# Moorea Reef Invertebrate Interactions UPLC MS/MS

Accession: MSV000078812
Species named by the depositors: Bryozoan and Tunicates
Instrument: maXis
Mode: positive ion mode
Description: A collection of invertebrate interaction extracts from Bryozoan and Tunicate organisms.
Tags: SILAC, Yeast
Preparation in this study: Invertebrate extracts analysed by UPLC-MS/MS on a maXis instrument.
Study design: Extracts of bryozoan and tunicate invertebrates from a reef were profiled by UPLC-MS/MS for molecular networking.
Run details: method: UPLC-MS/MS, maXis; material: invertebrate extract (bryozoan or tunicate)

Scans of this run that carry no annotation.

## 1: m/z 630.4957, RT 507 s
(131.0709, 13)
(146.1046, 13)
(268.1590, 13)
(284.2937, 17)
(288.9167, 19)
(328.3192, 77)
(362.2479, 12)
(365.7580, 13)
(532.9597, 20)
(630.4912, 100)

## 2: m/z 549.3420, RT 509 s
(179.0758, 22)
(187.2166, 26)
(225.0745, 52)
(226.0753, 25)
(323.7475, 21)
(403.7939, 24)
(437.2242, 23)
(489.3199, 84)
(547.4250, 32)
(549.3345, 100)

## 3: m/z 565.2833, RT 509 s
(118.9830, 13)
(135.1209, 22)
(157.1021, 14)
(226.9536, 24)
(261.1670, 14)
(489.7648, 13)
(506.3700, 14)
(558.4009, 13)
(563.2620, 20)
(565.2822, 100)

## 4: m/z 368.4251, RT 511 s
(98.9818, 12)
(142.0177, 16)
(149.1033, 18)
(156.9714, 10)
(184.0743, 18)
(198.9866, 21)
(203.0359, 11)
(319.3215, 10)
(321.2437, 10)
(368.4231, 100)

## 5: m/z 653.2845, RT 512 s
(163.1131, 34)
(185.1107, 39)
(226.9493, 50)
(321.2330, 37)
(328.3193, 33)
(576.5228, 35)
(592.7243, 37)
(650.4204, 73)
(651.4243, 44)
(653.2796, 100)

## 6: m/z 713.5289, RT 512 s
(163.1454, 10)
(165.1515, 8)
(184.0720, 100)
(185.0730, 14)
(258.2155, 11)
(339.2861, 17)
(378.2713, 7)
(571.5048, 7)
(675.2599, 28)
(676.2795, 7)

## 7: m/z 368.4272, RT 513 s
(118.9199, 15)
(181.1969, 11)
(205.7628, 17)
(213.0762, 11)
(255.0285, 19)
(255.0730, 16)
(267.1599, 18)
(293.1702, 13)
(311.1780, 17)
(368.4275, 100)

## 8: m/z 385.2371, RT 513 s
(98.9818, 20)
(107.0881, 20)
(110.9715, 21)
(124.9997, 41)
(137.0209, 23)
(184.0715, 100)
(185.0944, 21)
(211.1477, 23)
(337.2025, 24)
(341.1752, 30)

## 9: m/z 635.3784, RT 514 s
(101.0683, 44)
(119.0869, 44)
(226.9504, 50)
(250.1760, 46)
(251.0891, 64)
(325.1619, 54)
(340.2498, 41)
(575.3480, 70)
(633.4086, 67)
(635.3723, 100)

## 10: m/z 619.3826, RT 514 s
(83.9010, 21)
(184.0777, 21)
(288.2707, 19)
(302.3091, 30)
(393.7923, 21)
(462.2761, 23)
(568.6787, 24)
(617.4129, 25)
(617.4543, 19)
(619.3757, 100)

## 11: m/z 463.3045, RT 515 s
(121.1008, 76)
(158.0495, 100)
(161.1854, 69)
(179.9832, 74)
(210.1278, 71)
(232.8840, 78)
(254.7297, 69)
(295.1176, 79)
(337.2003, 71)
(353.2116, 71)

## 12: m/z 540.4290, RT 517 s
(207.0888, 10)
(228.2245, 10)
(235.1298, 10)
(256.2586, 10)
(292.9115, 10)
(302.1364, 12)
(402.2923, 9)
(404.3254, 10)
(405.7945, 12)
(540.4260, 100)

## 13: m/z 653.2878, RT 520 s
(129.0680, 65)
(140.0620, 70)
(183.1151, 62)
(215.1806, 63)
(356.2352, 62)
(541.1566, 95)
(597.2183, 81)
(599.2112, 69)
(650.4409, 86)
(653.2800, 100)

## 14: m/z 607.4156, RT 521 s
(144.0755, 14)
(256.2627, 13)
(277.1607, 12)
(281.2089, 12)
(366.0209, 12)
(436.2806, 13)
(464.3448, 18)
(473.4106, 12)
(605.4011, 17)
(607.4169, 100)

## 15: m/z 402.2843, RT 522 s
(150.0349, 39)
(184.0690, 64)
(252.1494, 45)
(258.0439, 34)
(261.1634, 40)
(311.1850, 42)
(326.1926, 37)
(341.1825, 40)
(381.2558, 40)
(402.2785, 100)

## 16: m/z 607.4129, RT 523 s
(137.1000, 19)
(187.1485, 17)
(364.2265, 19)
(471.2011, 20)
(515.3328, 16)
(516.3406, 19)
(516.3903, 16)
(564.2765, 20)
(605.4333, 20)
(607.4070, 100)

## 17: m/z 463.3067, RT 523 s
(157.0535, 16)
(173.0917, 22)
(182.1889, 20)
(223.0618, 16)
(241.9708, 18)
(244.1382, 17)
(319.1685, 19)
(351.1727, 63)
(353.1933, 17)
(463.3053, 100)

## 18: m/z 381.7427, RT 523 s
(184.0732, 59)
(185.0770, 25)
(197.9888, 27)
(241.1917, 24)
(341.1273, 23)
(343.1945, 100)
(344.1914, 78)
(361.2054, 37)
(362.2061, 23)
(363.2023, 49)

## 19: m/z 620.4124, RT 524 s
(152.1545, 29)
(288.9117, 25)
(320.1393, 36)
(320.1625, 24)
(348.2541, 33)
(433.2442, 25)
(491.2045, 30)
(554.3915, 28)
(599.4932, 26)
(620.4138, 100)

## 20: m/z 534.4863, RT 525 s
(228.2322, 19)
(256.2624, 100)
(257.2687, 18)
(258.2707, 8)
(284.2849, 7)
(337.1987, 11)
(428.3732, 8)
(532.3578, 19)
(532.8596, 15)
(534.4880, 41)

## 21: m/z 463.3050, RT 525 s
(139.0399, 38)
(141.0571, 47)
(145.0463, 34)
(240.9171, 36)
(253.1423, 33)
(266.2798, 42)
(329.2420, 68)
(351.1789, 44)
(407.3026, 41)
(463.3035, 100)

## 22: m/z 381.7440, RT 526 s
(164.0798, 19)
(178.0887, 21)
(180.0423, 32)
(184.0761, 26)
(195.1169, 19)
(253.2784, 19)
(289.8932, 20)
(343.1984, 100)
(344.1978, 28)
(361.2135, 23)

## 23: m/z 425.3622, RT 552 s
(163.0266, 15)
(180.9587, 14)
(184.0756, 17)
(212.0844, 15)
(237.1622, 15)
(252.1304, 15)
(302.8420, 15)
(333.2423, 14)
(359.1465, 14)
(425.3572, 100)

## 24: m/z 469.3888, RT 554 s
(97.0973, 4)
(128.9507, 5)
(135.0516, 4)
(173.1259, 5)
(286.0424, 4)
(286.1399, 5)
(291.2903, 6)
(330.1239, 4)
(467.3369, 11)
(469.3865, 100)

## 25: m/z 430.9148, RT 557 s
(126.0848, 20)
(158.9636, 46)
(158.9848, 24)
(162.9481, 19)
(177.0869, 20)
(207.1004, 20)
(226.9501, 100)
(236.1498, 26)
(420.2737, 21)
(429.3373, 18)

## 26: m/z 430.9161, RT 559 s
(158.9633, 100)
(226.9514, 48)
(226.9852, 51)
(231.1120, 45)
(265.1060, 70)
(286.2539, 49)
(311.2130, 50)
(314.2979, 41)
(317.2703, 54)
(429.3203, 41)

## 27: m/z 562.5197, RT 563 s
(97.1010, 18)
(204.1454, 17)
(226.9513, 32)
(256.2623, 100)
(257.2668, 19)
(284.2895, 33)
(286.2841, 18)
(289.1890, 18)
(321.2220, 17)
(562.5151, 69)

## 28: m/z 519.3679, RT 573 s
(208.9477, 13)
(225.0775, 12)
(249.1078, 12)
(295.1204, 23)
(405.3220, 12)
(407.2374, 69)
(408.2431, 18)
(517.2949, 13)
(517.3775, 17)
(519.3633, 100)

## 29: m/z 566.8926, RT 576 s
(141.1208, 14)
(144.0038, 14)
(159.9859, 14)
(226.9507, 100)
(228.2305, 19)
(239.1175, 18)
(255.2255, 18)
(282.2936, 15)
(284.2956, 14)
(465.3564, 17)

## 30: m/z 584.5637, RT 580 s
(255.2235, 6)
(256.2607, 26)
(257.2675, 5)
(258.2692, 5)
(284.2935, 10)
(300.2874, 6)
(311.2905, 6)
(519.3681, 7)
(520.3560, 7)
(584.5618, 100)

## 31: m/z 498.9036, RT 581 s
(109.0667, 26)
(158.9643, 83)
(181.0546, 43)
(181.0796, 28)
(182.0468, 19)
(205.1329, 21)
(226.8895, 20)
(226.9516, 100)
(227.9573, 22)
(456.3194, 22)

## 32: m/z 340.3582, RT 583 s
(103.0900, 9)
(116.1021, 14)
(121.0616, 18)
(135.1185, 12)
(175.1467, 14)
(289.7611, 18)
(298.3112, 10)
(319.8584, 13)
(323.2073, 20)
(340.3596, 100)

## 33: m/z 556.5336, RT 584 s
(130.9752, 6)
(270.2780, 16)
(283.2614, 47)
(284.2647, 16)
(284.2896, 19)
(297.2785, 13)
(311.2922, 100)
(312.2978, 30)
(554.5460, 45)
(556.5351, 10)

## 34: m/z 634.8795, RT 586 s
(158.9633, 26)
(226.9508, 100)
(227.9561, 18)
(362.9245, 18)
(382.3168, 13)
(435.2296, 10)
(506.5082, 13)
(521.3164, 12)
(545.4478, 11)
(569.3054, 11)

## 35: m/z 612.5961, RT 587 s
(277.1376, 10)
(283.2593, 17)
(284.2609, 10)
(311.2919, 22)
(328.3216, 22)
(329.3238, 15)
(336.3322, 13)
(356.3475, 29)
(553.3500, 10)
(612.5922, 100)

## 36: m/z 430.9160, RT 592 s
(158.9621, 100)
(165.0920, 32)
(173.0997, 32)
(177.0790, 33)
(177.1240, 29)
(220.1398, 32)
(290.1407, 35)
(311.2930, 50)
(369.8819, 31)
(389.1572, 33)

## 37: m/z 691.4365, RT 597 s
(184.0702, 33)
(226.9509, 22)
(311.2548, 39)
(312.2608, 21)
(325.2695, 36)
(631.4098, 100)
(632.4225, 70)
(687.5266, 24)
(689.4349, 24)
(689.5464, 22)

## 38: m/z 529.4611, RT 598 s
(123.0789, 16)
(137.1374, 20)
(189.0937, 17)
(208.0718, 18)
(265.0979, 16)
(283.2622, 19)
(343.2727, 17)
(440.7912, 20)
(526.4430, 18)
(529.4630, 100)

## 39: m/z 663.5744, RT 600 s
(121.1121, 21)
(207.1177, 22)
(264.2700, 29)
(280.1693, 22)
(299.2612, 21)
(317.2106, 21)
(349.2427, 24)
(660.5795, 32)
(661.5334, 36)
(663.5647, 100)

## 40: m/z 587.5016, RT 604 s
(226.9561, 50)
(284.2919, 99)
(312.3315, 100)
(347.1863, 44)
(499.4845, 62)
(569.4845, 52)
(584.5561, 52)
(585.4860, 62)
(585.5500, 49)
(587.5008, 99)

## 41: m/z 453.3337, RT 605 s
(121.1405, 47)
(151.1064, 49)
(158.9622, 48)
(187.0378, 100)
(189.0582, 47)
(199.9558, 64)
(235.1330, 54)
(364.1472, 47)
(396.2358, 46)
(408.2104, 52)

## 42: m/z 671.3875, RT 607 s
(143.0865, 23)
(145.0968, 25)
(222.1512, 26)
(226.9498, 55)
(312.3761, 32)
(401.3281, 24)
(648.4123, 27)
(669.4286, 30)
(669.5419, 27)
(671.3798, 100)

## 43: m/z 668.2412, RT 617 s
(251.0897, 45)
(260.9260, 38)
(273.0408, 43)
(323.1862, 43)
(362.9227, 100)
(395.1125, 43)
(430.9135, 57)
(549.4089, 49)
(566.9785, 49)
(600.4930, 92)

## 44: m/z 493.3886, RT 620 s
(158.9678, 12)
(184.8990, 15)
(269.1354, 32)
(269.1606, 10)
(323.1032, 11)
(353.2382, 12)
(381.2577, 71)
(382.2700, 23)
(383.2690, 10)
(493.3840, 100)

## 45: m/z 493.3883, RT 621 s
(125.0194, 9)
(137.0536, 10)
(240.9449, 9)
(269.1372, 33)
(270.1321, 9)
(381.2596, 100)
(382.2591, 25)
(383.2616, 13)
(491.3063, 13)
(493.3881, 98)

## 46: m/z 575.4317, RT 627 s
(61.0065, 21)
(165.0494, 21)
(165.1695, 22)
(255.0541, 22)
(287.2208, 25)
(292.2075, 21)
(463.3151, 23)
(568.3594, 23)
(573.5195, 41)
(575.4269, 100)

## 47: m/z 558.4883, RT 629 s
(140.9578, 27)
(158.9621, 45)
(209.0770, 30)
(226.9488, 75)
(263.1277, 57)
(525.3555, 32)
(550.8683, 32)
(556.4772, 37)
(556.5386, 32)
(558.4883, 100)

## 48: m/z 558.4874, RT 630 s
(135.1138, 14)
(226.9343, 14)
(279.1711, 15)
(311.2959, 17)
(362.2744, 15)
(434.8846, 14)
(555.3683, 20)
(555.8653, 16)
(556.5233, 17)
(558.4794, 100)

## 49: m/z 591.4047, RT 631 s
(103.0417, 11)
(145.1001, 11)
(247.1470, 12)
(283.2626, 100)
(284.2961, 13)
(302.7186, 11)
(338.3399, 50)
(339.3516, 19)
(529.4259, 13)
(589.4450, 13)

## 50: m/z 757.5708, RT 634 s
(157.1158, 13)
(184.0719, 49)
(185.0730, 17)
(207.9973, 12)
(226.9548, 16)
(341.3042, 12)
(420.8918, 14)
(619.5236, 16)
(698.5068, 13)
(757.5674, 100)

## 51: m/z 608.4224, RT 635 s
(158.9687, 28)
(164.0467, 28)
(226.9476, 31)
(261.1668, 35)
(284.2993, 27)
(312.3334, 42)
(326.2970, 30)
(334.2963, 27)
(550.4205, 31)
(608.4231, 100)

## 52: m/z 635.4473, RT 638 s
(158.9634, 16)
(226.9499, 80)
(362.9273, 10)
(543.3881, 10)
(544.3704, 11)
(568.7831, 8)
(575.4244, 8)
(576.4249, 11)
(633.4095, 8)
(635.4402, 100)

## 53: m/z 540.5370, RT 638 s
(196.1237, 31)
(208.0715, 35)
(256.2622, 54)
(257.2578, 46)
(283.2655, 32)
(284.2927, 86)
(311.2919, 54)
(483.2930, 33)
(538.2805, 37)
(540.5355, 100)

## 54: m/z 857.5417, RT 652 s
(226.9526, 41)
(265.1478, 30)
(362.9292, 64)
(619.5182, 32)
(729.4944, 29)
(788.5392, 37)
(789.5391, 100)
(790.5538, 48)
(791.5547, 42)
(854.6605, 39)

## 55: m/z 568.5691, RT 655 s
(158.9633, 27)
(226.9511, 91)
(283.2671, 14)
(284.2910, 37)
(285.2984, 13)
(311.2924, 29)
(312.3247, 10)
(536.5466, 10)
(551.5521, 10)
(568.5673, 100)

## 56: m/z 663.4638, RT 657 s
(142.9446, 21)
(158.9610, 37)
(226.9514, 33)
(260.9190, 21)
(382.3823, 23)
(409.3116, 24)
(581.7153, 22)
(661.3235, 23)
(661.4810, 31)
(663.4560, 100)

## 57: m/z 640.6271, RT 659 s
(120.9609, 22)
(226.9508, 22)
(311.2947, 30)
(312.2952, 22)
(356.3503, 31)
(384.3807, 28)
(512.1685, 24)
(637.1510, 21)
(637.4719, 20)
(640.6210, 100)

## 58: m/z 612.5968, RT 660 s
(217.1280, 32)
(226.9506, 46)
(270.9798, 38)
(283.2620, 100)
(284.2896, 35)
(355.0672, 48)
(535.0093, 34)
(545.4570, 32)
(610.3401, 31)
(612.5910, 77)

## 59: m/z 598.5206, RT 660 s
(226.9521, 18)
(227.9628, 12)
(250.2576, 6)
(268.9571, 7)
(311.3036, 6)
(312.3141, 13)
(313.3274, 6)
(576.1254, 6)
(596.5940, 21)
(598.5139, 100)

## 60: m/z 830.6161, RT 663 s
(226.9470, 24)
(420.8877, 21)
(430.9151, 21)
(498.8918, 26)
(742.5797, 21)
(766.4782, 83)
(767.4797, 90)
(827.6376, 49)
(828.6257, 25)
(830.6104, 100)

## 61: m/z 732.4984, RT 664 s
(184.0775, 53)
(214.1607, 27)
(226.9520, 44)
(393.1694, 29)
(598.5129, 94)
(599.5134, 58)
(600.5365, 28)
(729.5250, 38)
(730.6272, 26)
(732.4889, 100)

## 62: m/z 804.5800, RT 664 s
(184.0718, 75)
(226.9490, 100)
(362.9293, 37)
(562.4877, 26)
(642.6811, 33)
(718.4753, 26)
(733.4955, 32)
(757.5540, 28)
(801.5919, 31)
(804.5682, 61)

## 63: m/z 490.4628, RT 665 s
(226.9465, 28)
(243.9584, 26)
(261.0223, 27)
(307.1496, 34)
(337.1573, 25)
(366.9042, 29)
(470.2912, 24)
(487.4331, 23)
(488.4128, 31)
(490.4611, 100)

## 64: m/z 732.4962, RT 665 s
(184.0705, 39)
(216.9349, 41)
(226.9522, 44)
(393.2861, 44)
(566.8931, 43)
(599.5085, 47)
(663.4926, 61)
(730.5190, 41)
(730.6102, 64)
(732.4905, 100)

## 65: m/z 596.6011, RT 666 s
(197.0777, 5)
(283.2619, 9)
(284.2944, 7)
(311.2933, 30)
(311.3269, 7)
(312.3276, 26)
(313.3291, 23)
(330.3370, 7)
(594.5859, 6)
(596.5962, 100)

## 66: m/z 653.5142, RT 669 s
(109.0980, 7)
(226.9498, 21)
(226.9807, 8)
(243.9425, 7)
(352.8943, 7)
(362.9295, 7)
(425.1352, 7)
(543.8788, 7)
(587.4576, 9)
(653.5110, 100)

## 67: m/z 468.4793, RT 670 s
(181.0791, 21)
(202.2237, 23)
(212.2374, 21)
(222.1330, 22)
(230.2456, 100)
(231.2482, 19)
(254.0638, 31)
(256.2687, 19)
(284.2753, 22)
(403.3221, 26)

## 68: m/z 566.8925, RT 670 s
(90.9762, 11)
(158.9637, 41)
(205.0076, 10)
(226.9511, 100)
(283.2644, 15)
(284.2935, 13)
(285.2993, 10)
(311.2939, 22)
(312.3217, 15)
(564.4235, 19)

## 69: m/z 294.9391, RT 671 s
(158.9649, 100)
(165.0877, 14)
(196.0961, 17)
(217.1194, 16)
(226.9515, 40)
(245.1215, 16)
(272.0851, 14)
(275.1282, 14)
(293.1364, 16)
(293.1704, 18)

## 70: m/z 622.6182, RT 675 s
(131.0868, 28)
(158.9638, 29)
(216.9194, 28)
(311.2951, 67)
(338.2789, 30)
(338.3405, 68)
(339.3522, 43)
(352.8942, 37)
(620.5313, 39)
(622.6108, 100)

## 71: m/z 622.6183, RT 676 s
(226.9491, 19)
(311.2955, 41)
(312.2993, 12)
(338.3378, 20)
(339.3409, 17)
(619.4099, 12)
(619.4882, 15)
(620.3645, 13)
(620.4658, 13)
(622.6094, 100)

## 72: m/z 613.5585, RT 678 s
(46.9461, 31)
(142.9841, 36)
(224.2160, 32)
(259.0464, 42)
(275.2007, 32)
(283.2664, 59)
(297.2918, 32)
(570.7349, 36)
(611.5380, 45)
(613.5511, 100)

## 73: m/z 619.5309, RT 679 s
(311.2888, 79)
(312.3250, 45)
(338.3414, 89)
(342.3446, 26)
(356.3403, 33)
(451.3178, 28)
(616.5624, 42)
(617.3166, 31)
(617.4720, 28)
(619.5276, 100)

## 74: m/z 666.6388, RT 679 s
(226.9478, 34)
(311.2943, 29)
(312.2902, 23)
(312.3265, 21)
(338.2061, 22)
(362.9245, 22)
(465.2177, 23)
(607.5756, 20)
(663.6029, 35)
(666.6340, 100)

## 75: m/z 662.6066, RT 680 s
(226.9469, 45)
(227.9465, 26)
(287.2477, 28)
(304.2665, 28)
(356.3510, 71)
(357.3597, 39)
(358.2239, 28)
(382.3715, 29)
(608.3817, 34)
(662.6035, 100)

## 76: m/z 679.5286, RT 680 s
(115.0821, 28)
(135.0052, 29)
(158.9662, 27)
(198.9585, 27)
(495.2644, 24)
(591.4322, 28)
(612.5346, 33)
(677.4870, 24)
(677.5360, 31)
(679.5253, 100)

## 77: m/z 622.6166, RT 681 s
(216.9216, 11)
(226.9580, 12)
(311.2943, 40)
(312.3004, 12)
(338.3417, 45)
(339.3414, 32)
(352.8919, 9)
(619.5251, 26)
(620.5291, 53)
(622.6121, 100)

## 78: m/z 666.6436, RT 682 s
(158.9608, 36)
(179.1813, 25)
(226.9533, 35)
(311.2911, 31)
(362.9232, 35)
(498.9007, 22)
(510.5632, 23)
(626.3434, 24)
(663.6110, 58)
(666.6383, 100)

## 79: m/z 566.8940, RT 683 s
(158.9638, 22)
(226.9506, 100)
(273.0602, 6)
(284.2909, 10)
(311.2905, 8)
(312.3300, 9)
(465.1676, 6)
(564.3836, 8)
(564.8154, 7)
(564.9304, 13)

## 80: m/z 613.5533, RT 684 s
(167.0690, 36)
(226.9583, 43)
(271.1671, 35)
(283.2604, 35)
(284.2687, 35)
(311.2875, 43)
(554.4172, 33)
(610.9089, 35)
(611.5150, 53)
(613.5466, 100)

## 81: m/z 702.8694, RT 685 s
(124.0916, 10)
(158.9608, 10)
(184.0719, 15)
(226.9511, 100)
(227.9541, 20)
(294.9374, 15)
(362.9239, 37)
(430.9113, 10)
(431.9290, 10)
(700.6210, 10)

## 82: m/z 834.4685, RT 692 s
(184.0706, 23)
(226.9512, 74)
(362.9259, 70)
(430.8600, 16)
(430.9151, 100)
(498.8983, 26)
(566.8892, 29)
(766.4761, 44)
(767.4797, 19)
(770.5244, 16)

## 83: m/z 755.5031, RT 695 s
(158.9648, 69)
(184.0726, 63)
(216.1329, 54)
(360.2681, 44)
(619.5270, 100)
(620.5397, 74)
(621.5374, 50)
(717.4738, 47)
(751.5773, 46)
(753.5688, 55)

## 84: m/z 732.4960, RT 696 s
(109.1043, 40)
(167.9751, 33)
(184.0728, 100)
(226.9510, 51)
(229.2804, 36)
(324.2629, 38)
(619.5322, 38)
(729.5698, 84)
(730.5662, 42)
(732.5053, 97)

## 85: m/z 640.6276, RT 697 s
(158.9678, 8)
(196.1071, 7)
(226.9542, 14)
(293.1327, 7)
(311.2992, 17)
(356.3479, 17)
(574.4850, 7)
(597.3914, 7)
(638.5947, 15)
(640.6199, 100)

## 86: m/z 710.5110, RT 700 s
(120.9652, 54)
(158.9624, 75)
(164.0069, 100)
(226.9509, 66)
(337.2708, 63)
(547.5064, 66)
(548.5023, 53)
(667.4649, 79)
(667.4773, 60)
(668.5056, 60)

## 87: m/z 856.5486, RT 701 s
(184.0696, 49)
(226.9502, 100)
(263.0956, 54)
(283.0460, 65)
(307.1319, 56)
(362.9258, 61)
(446.9004, 86)
(729.4767, 47)
(788.5620, 90)
(788.6877, 52)

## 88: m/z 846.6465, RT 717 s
(211.1471, 8)
(243.2163, 9)
(283.9369, 9)
(317.2358, 8)
(420.8933, 8)
(500.3615, 16)
(505.8640, 8)
(782.5485, 11)
(843.6254, 9)
(846.6433, 100)

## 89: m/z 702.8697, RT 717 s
(158.9641, 11)
(226.9514, 100)
(226.9955, 7)
(227.9565, 13)
(294.9386, 12)
(362.9241, 38)
(363.9251, 7)
(430.9131, 13)
(637.5233, 8)
(700.6497, 9)

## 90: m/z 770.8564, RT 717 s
(158.9622, 17)
(184.0726, 62)
(226.9508, 100)
(294.9370, 18)
(362.9252, 51)
(430.9144, 45)
(498.8918, 26)
(767.4846, 13)
(767.5843, 12)
(767.6804, 14)

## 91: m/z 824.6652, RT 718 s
(184.0719, 100)
(226.9479, 94)
(257.2220, 60)
(275.2343, 76)
(352.9013, 56)
(359.2488, 62)
(420.8888, 81)
(430.9121, 69)
(466.4216, 55)
(645.6012, 62)

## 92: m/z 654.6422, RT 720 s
(158.9626, 80)
(226.9492, 96)
(243.9389, 100)
(264.2610, 89)
(300.2883, 83)
(304.2843, 49)
(318.3004, 65)
(598.0248, 57)
(636.6226, 70)
(654.6425, 79)

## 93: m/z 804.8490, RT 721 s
(217.8528, 39)
(226.9482, 100)
(430.9119, 99)
(498.8965, 37)
(634.8776, 35)
(640.6255, 43)
(714.1318, 39)
(801.6128, 36)
(801.6813, 32)
(802.5443, 30)

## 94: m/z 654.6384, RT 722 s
(226.9509, 100)
(243.9383, 42)
(264.2684, 64)
(283.2833, 38)
(300.2906, 54)
(328.3519, 34)
(362.9337, 42)
(587.1546, 39)
(636.6306, 60)
(654.6295, 54)

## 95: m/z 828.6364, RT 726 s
(226.9574, 75)
(257.2281, 64)
(355.0612, 48)
(359.2108, 54)
(362.9201, 62)
(490.8788, 54)
(758.5012, 57)
(772.8490, 53)
(826.6620, 73)
(828.6398, 100)

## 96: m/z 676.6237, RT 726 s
(195.8065, 32)
(226.9509, 81)
(336.9270, 33)
(362.9209, 41)
(401.1364, 35)
(408.0455, 32)
(408.8173, 40)
(433.2859, 34)
(461.3619, 40)
(676.6219, 100)

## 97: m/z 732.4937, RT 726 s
(121.9957, 33)
(178.1338, 34)
(226.9505, 100)
(294.9319, 33)
(362.9224, 59)
(371.1872, 34)
(430.9077, 35)
(546.4537, 32)
(689.4465, 45)
(732.4936, 44)

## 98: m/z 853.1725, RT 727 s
(226.9485, 86)
(297.2234, 34)
(345.2546, 37)
(358.2580, 44)
(534.8491, 49)
(729.4764, 47)
(783.5657, 38)
(788.5560, 100)
(790.5532, 41)
(853.1652, 41)

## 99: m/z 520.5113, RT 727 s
(109.1023, 26)
(165.1645, 31)
(226.9675, 25)
(280.2556, 34)
(438.2228, 25)
(455.3412, 32)
(457.3297, 24)
(502.5005, 83)
(517.3089, 26)
(518.4871, 100)

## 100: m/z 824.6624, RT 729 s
(158.9687, 43)
(184.0763, 76)
(198.1402, 46)
(226.9523, 100)
(253.1802, 43)
(349.2535, 49)
(362.9200, 69)
(467.2204, 41)
(566.8954, 50)
(803.7906, 43)
